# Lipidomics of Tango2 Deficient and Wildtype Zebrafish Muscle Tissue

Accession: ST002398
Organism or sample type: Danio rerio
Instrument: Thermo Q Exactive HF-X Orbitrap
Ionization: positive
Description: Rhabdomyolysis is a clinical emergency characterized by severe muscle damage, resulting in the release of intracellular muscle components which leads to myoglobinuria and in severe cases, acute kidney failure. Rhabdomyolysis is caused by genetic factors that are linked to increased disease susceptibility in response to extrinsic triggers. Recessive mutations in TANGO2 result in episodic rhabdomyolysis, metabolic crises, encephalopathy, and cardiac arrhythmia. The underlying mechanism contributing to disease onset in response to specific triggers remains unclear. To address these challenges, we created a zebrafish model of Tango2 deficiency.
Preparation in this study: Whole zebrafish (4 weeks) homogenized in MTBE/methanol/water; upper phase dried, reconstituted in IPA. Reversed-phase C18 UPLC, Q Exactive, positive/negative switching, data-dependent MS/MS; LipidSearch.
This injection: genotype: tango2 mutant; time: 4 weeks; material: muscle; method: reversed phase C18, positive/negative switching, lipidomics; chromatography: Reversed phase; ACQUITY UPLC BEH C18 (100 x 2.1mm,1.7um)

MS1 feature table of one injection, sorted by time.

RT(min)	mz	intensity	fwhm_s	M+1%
10.60	912.648	1.0e7	5	-
10.60	337.274	9.4e6	6	-
10.60	658.543	8.4e6	7	-
10.60	655.560	8.1e6	8	-
10.60	641.515	7.0e6	8	-
10.60	778.574	6.6e6	10	-
10.60	864.576	6.6e6	8	-
10.60	738.545	4.3e6	6	-
10.62	818.570	7.7e7	6	42
10.62	776.617	6.1e7	6	47
10.62	1532.168	4.8e7	11	92
10.62	1506.157	4.2e7	12	94
10.62	1558.184	4.1e7	9	90
10.62	677.551	3.0e7	7	57
10.62	809.623	2.8e7	10	-
10.62	1562.180	2.7e7	7	105
10.62	1480.145	2.3e7	10	-
10.62	1493.146	1.3e7	10	-
10.62	1646.185	1.3e7	6	-
10.62	1649.231	1.1e7	5	-
10.62	623.540	9.5e6	5	-
10.62	1561.198	8.1e6	5	-
10.62	313.274	7.0e6	5	-
10.64	1555.194	6.2e7	11	65
10.64	1529.174	4.1e7	9	-
10.64	1543.192	3.1e7	7	-
10.64	755.606	2.1e7	6	43
10.64	1610.109	1.4e7	5	105
10.64	1517.175	1.3e7	11	-
10.64	1536.197	1.2e7	5	87
10.64	1630.103	1.2e7	6	59
10.64	814.536	1.1e7	6	50
10.64	1057.297	3.9e6	16	-
10.66	880.645	1.1e7	9	61
10.66	1452.138	6.7e6	16	118
10.66	354.279	5.2e6	7	-
10.68	1544.169	8.1e7	9	97
10.68	1578.151	4.2e7	10	106
10.68	1602.148	2.0e7	6	71
10.68	310.310	3.9e6	6	-
